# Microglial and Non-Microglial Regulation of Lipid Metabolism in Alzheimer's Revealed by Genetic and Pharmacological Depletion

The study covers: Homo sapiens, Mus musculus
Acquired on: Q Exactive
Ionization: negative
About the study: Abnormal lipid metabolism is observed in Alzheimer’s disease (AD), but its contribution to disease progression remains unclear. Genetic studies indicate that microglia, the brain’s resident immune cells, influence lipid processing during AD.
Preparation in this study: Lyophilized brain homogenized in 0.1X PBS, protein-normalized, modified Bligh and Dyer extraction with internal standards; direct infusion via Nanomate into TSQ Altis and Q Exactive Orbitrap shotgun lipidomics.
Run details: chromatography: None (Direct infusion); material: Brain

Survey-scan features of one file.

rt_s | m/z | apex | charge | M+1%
97 | 780.552 | 6.1e4 | - | -
98 | 785.504 | 6.7e4 | - | -
98 | 870.553 | 6.9e4 | - | -
98 | 577.448 | 6.4e4 | - | -
99 | 787.524 | 1.3e5 | - | -
99 | 902.598 | 6.4e4 | - | -
99 | 602.516 | 7.9e4 | - | -
99 | 619.072 | 7.0e4 | - | -
99 | 678.073 | 6.2e4 | - | -
99 | 616.081 | 6.2e4 | - | -
100 | 588.500 | 6.3e4 | - | -
100 | 737.485 | 6.3e4 | - | -
101 | 798.554 | 1.3e5 | - | -
103 | 619.285 | 6.1e4 | - | -
105 | 934.937 | 8.7e4 | - | -
105 | 828.482 | 6.7e4 | - | -
107 | 823.558 | 6.5e4 | - | -
107 | 626.948 | 6.5e4 | - | -
107 | 625.941 | 6.1e4 | - | -
107 | 834.944 | 6.0e4 | - | -
107 | 908.919 | 1.1e5 | - | -
108 | 570.945 | 1.4e5 | - | -
108 | 955.926 | 9.3e4 | - | -
108 | 552.955 | 9.3e4 | - | -
108 | 520.949 | 9.3e4 | - | -
108 | 602.967 | 9.2e4 | - | -
108 | 648.045 | 8.9e4 | - | -
108 | 552.971 | 8.1e4 | - | -
108 | 838.933 | 8.1e4 | - | -
108 | 734.951 | 8.1e4 | - | -
108 | 836.940 | 7.9e4 | - | -
108 | 620.958 | 7.8e4 | - | -
108 | 712.436 | 7.8e4 | - | -
108 | 570.962 | 7.6e4 | - | -
108 | 619.072 | 6.6e4 | - | -
108 | 804.469 | 6.3e4 | - | -
108 | 630.097 | 6.2e4 | - | -
108 | 988.924 | 6.2e4 | - | -
108 | 808.926 | 1.0e5 | - | -
108 | 756.587 | 7.5e4 | - | -
